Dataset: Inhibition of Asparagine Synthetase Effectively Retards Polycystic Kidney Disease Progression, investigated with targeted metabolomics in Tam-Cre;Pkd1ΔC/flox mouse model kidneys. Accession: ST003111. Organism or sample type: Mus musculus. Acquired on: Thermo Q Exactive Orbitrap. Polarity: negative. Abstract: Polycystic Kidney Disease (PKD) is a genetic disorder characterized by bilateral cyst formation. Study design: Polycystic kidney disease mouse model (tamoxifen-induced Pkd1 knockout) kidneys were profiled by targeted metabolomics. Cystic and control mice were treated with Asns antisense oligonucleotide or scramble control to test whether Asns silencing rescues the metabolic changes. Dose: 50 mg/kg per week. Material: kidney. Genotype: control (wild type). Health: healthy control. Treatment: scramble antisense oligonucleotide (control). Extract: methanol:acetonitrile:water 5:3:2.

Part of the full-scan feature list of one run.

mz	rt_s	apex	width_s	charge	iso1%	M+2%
152.002	182	1.2e5	8	-	-	-
846.614	182	8.3e4	1	-	-	-
898.491	182	4.0e5	26	-	-	-
487.268	182	1.6e5	5	-	-	-
430.216	182	1.1e5	14	-	-	-
241.072	182	1.1e5	11	-	-	-
313.079	182	9.0e4	5	-	-	-
357.280	182	8.4e4	2	-	-	-
340.000	182	8.1e4	4	-	-	-
512.290	182	7.9e4	4	-	-	-
241.108	182	7.6e4	2	-	-	-
817.536	182	7.1e4	3	-	-	-
237.099	182	6.8e4	6	-	-	-
93.824	182	6.5e4	4	-	-	-
80.917	183	6.0e5	27	-	-	-
487.205	183	2.1e5	1	-	-	-
876.499	183	1.8e5	6	-	-	-
389.296	183	1.6e5	5	-	-	-
121.030	183	1.3e5	15	-	-	-
499.206	183	1.1e5	4	-	-	-
187.098	183	1.0e5	11	-	-	-
185.082	183	8.3e4	5	-	-	-
904.527	183	8.2e4	2	-	-	-
389.283	183	7.9e4	5	-	-	-
219.852	183	7.4e4	2	-	-	-
327.180	183	7.1e4	2	-	-	-
866.592	183	6.7e4	1	-	-	-
72.993	183	6.3e4	2	-	-	-
678.552	183	6.3e4	5	-	-	-
592.364	183	1.5e5	2	-	-	-
306.201	183	7.2e4	4	-	-	-
513.366	183	6.9e4	2	-	-	-
397.254	183	6.2e4	2	-	-	-
285.098	183	5.8e4	4	-	-	-
215.846	183	6.5e4	3	-	-	-
316.779	183	6.0e4	2	-	-	-
213.150	184	8.4e4	6	-	-	-
221.082	184	8.2e4	5	-	-	-
133.992	184	7.8e4	5	-	-	-
174.934	184	7.3e4	4	-	-	-
98.939	184	5.9e4	4	-	-	-
65.059	184	5.6e5	3	-	-	-
173.046	184	5.1e5	37	-	-	-
418.344	184	5.0e5	3	-	-	-
537.384	184	3.4e5	36	-	-	-
130.944	184	3.1e5	35	-	-	-
613.560	184	1.7e5	5	-	-	-
614.562	184	1.6e5	2	-	-	-
731.630	184	1.1e5	1	-	-	-
97.328	184	9.1e4	2	-	-	-
313.165	184	8.8e4	15	-	-	-
775.549	184	8.6e4	2	-	-	-
789.592	184	7.7e4	2	-	-	-
495.318	184	2.0e5	3	-	-	-
337.236	184	1.3e5	3	-	-	-
132.900	184	3.8e5	3	-	-	-
195.906	184	1.0e5	22	-	-	-
135.895	185	6.1e5	3	-	-	-
137.892	185	2.6e5	2	-	-	-
291.210	185	2.3e5	2	-	-	-
65.170	185	1.6e5	3	-	-	-
66.010	185	8.9e4	4	-	-	-
614.358	185	8.8e4	11	-	-	-
203.056	185	8.2e4	4	-	-	-
587.536	185	7.4e5	3	-	-	-
355.158	185	2.4e5	2	-	-	-
185.082	185	1.1e5	3	-	-	-
496.321	185	6.9e4	1	-	-	-
512.362	185	5.3e5	25	-	-	-
317.250	185	1.2e5	2	-	-	-
315.254	185	8.4e4	2	-	-	-
403.288	185	6.5e4	1	-	-	-
137.987	185	5.7e4	3	-	-	-
561.438	185	6.0e5	3	1	35	-
862.553	185	5.0e5	6	-	-	-
485.271	185	2.3e5	7	-	-	-
587.339	185	1.9e5	8	1	48	-
119.933	185	1.9e5	2	-	-	-
242.176	185	1.1e5	2	-	-	-
213.077	185	1.0e5	4	-	-	-
421.149	185	8.4e4	4	-	-	-
395.293	185	7.6e4	2	-	-	-
419.320	185	7.4e4	4	-	-	-
222.121	185	7.4e4	6	-	-	-
596.348	186	9.9e4	2	-	-	-
97.327	186	8.1e4	4	-	-	-
487.708	186	7.6e4	2	-	-	-
309.174	186	7.3e4	2	-	-	-
173.082	186	7.2e4	3	-	-	-
368.266	186	5.2e5	42	-	-	-
498.705	186	1.3e5	4	-	-	-
352.206	186	7.9e4	2	-	-	-
273.134	186	6.9e4	3	-	-	-
375.278	186	1.1e5	8	-	-	-
158.935	186	1.1e5	2	-	-	-
299.259	186	1.0e5	3	-	-	-
580.359	186	9.8e4	2	-	-	-
161.046	186	9.5e4	12	-	-	-
797.533	186	8.3e4	2	-	-	-
653.459	186	8.0e4	8	-	-	-
71.014	186	5.9e4	4	-	-	-
863.556	187	1.4e5	6	-	-	-
820.563	187	9.3e4	2	-	-	-
122.976	187	1.0e5	9	-	-	-
171.048	187	8.3e4	4	-	-	-
459.351	187	7.7e4	2	-	-	-
805.578	187	7.4e4	3	-	-	-
587.453	187	1.8e5	2	1	57	-
501.221	187	7.3e4	2	-	-	-
592.323	187	6.3e4	5	-	-	-
443.356	187	4.1e5	2	1	18	-
377.236	187	3.5e5	2	1	24	-
755.641	187	3.1e5	2	1	62	-
327.254	187	3.0e5	2	-	-	-
119.933	187	2.1e5	4	-	-	-
563.505	187	1.6e5	2	-	-	-
67.950	187	1.1e5	2	-	-	-
147.412	187	1.0e5	5	-	-	-
259.082	187	1.0e5	6	-	-	-
237.099	187	9.3e4	4	-	-	-
70.312	187	6.9e4	2	-	-	-
397.254	187	5.8e4	2	-	-	-
317.225	188	1.6e5	2	-	-	-
843.594	188	8.6e4	12	-	-	-
926.521	188	7.9e4	3	-	-	-
215.056	188	7.6e4	5	-	-	-
367.272	188	7.3e4	2	-	-	-
306.201	188	7.2e4	2	-	-	-
817.535	188	6.2e4	1	-	-	-
389.285	188	9.0e4	5	-	-	-
110.976	188	5.9e4	2	-	-	-
97.066	188	1.0e5	8	-	-	-
724.485	188	6.6e4	2	-	-	-
83.025	188	6.9e5	1	-	-	-
126.936	188	8.5e4	6	-	-	-
127.040	188	8.4e4	8	-	-	-
72.993	188	8.1e4	14	-	-	-
369.267	188	7.9e4	12	-	-	-
227.092	188	7.8e4	4	-	-	-
218.852	189	4.3e5	32	-	-	-
222.125	189	1.7e5	2	-	-	-
106.926	189	1.5e5	2	-	-	-
100.926	189	1.5e5	4	-	-	-
521.387	189	1.0e5	6	-	-	-
327.180	189	8.2e4	6	-	-	-
821.566	189	8.0e4	3	-	-	-
287.114	189	7.8e4	4	-	-	-
241.217	189	6.5e4	5	-	-	-
120.931	189	5.8e4	2	-	-	-
499.205	189	1.3e5	8	-	-	-
133.992	189	7.9e4	2	-	-	-
75.009	189	6.6e4	4	-	-	-
194.906	189	5.3e5	50	-	-	-
242.176	189	7.0e4	4	-	-	-
222.121	189	6.9e4	2	-	-	-
593.373	190	3.6e5	24	-	-	-
486.704	190	3.4e5	5	-	-	-
389.326	190	2.6e5	7	-	-	-
425.185	190	2.3e5	9	-	-	-
900.504	190	2.2e5	12	-	-	-
535.403	190	1.9e5	4	-	-	-
465.307	190	1.6e5	5	-	-	-
501.221	190	1.3e5	3	-	-	-
393.278	190	1.2e5	2	-	-	-
97.328	190	1.1e5	4	-	-	-
392.317	190	1.1e5	14	-	-	-
80.975	190	1.1e5	13	-	-	-
389.331	190	9.8e4	2	-	-	-
513.365	190	9.5e4	2	-	-	-
221.082	190	7.9e4	3	-	-	-
719.466	190	7.1e4	4	-	-	-
580.360	190	6.5e4	5	-	-	-
417.322	190	1.3e5	3	-	-	-
403.306	190	9.1e4	3	-	-	-
617.482	190	8.8e4	4	-	-	-
131.035	190	7.7e4	13	-	-	-
111.009	190	5.9e4	2	-	-	-
257.103	190	7.1e4	5	-	-	-
589.337	190	7.1e4	3	-	-	-
521.397	190	1.0e5	5	-	-	-
352.206	190	9.0e4	2	-	-	-
171.139	190	8.9e4	15	-	-	-
217.072	190	8.4e4	4	-	-	-
393.296	191	1.6e5	10	-	-	-
637.559	191	1.7e5	2	1	37	-
417.205	191	1.3e5	1	-	-	-
389.287	191	1.1e5	3	-	-	-
819.594	191	9.1e4	8	-	-	-
854.592	191	7.2e4	4	-	-	-
926.521	191	6.0e4	2	-	-	-
85.030	191	5.8e4	4	-	-	-
486.274	191	5.7e4	3	-	-	-
97.328	191	1.1e5	2	-	-	-
613.560	191	1.1e5	5	-	-	-
342.173	191	1.1e5	6	-	-	-
375.309	191	9.5e4	3	-	-	-
316.779	191	9.4e4	10	-	-	-
868.607	191	7.8e4	8	-	-	-
353.200	191	1.2e5	2	-	-	-
820.562	191	1.1e5	2	-	-	-
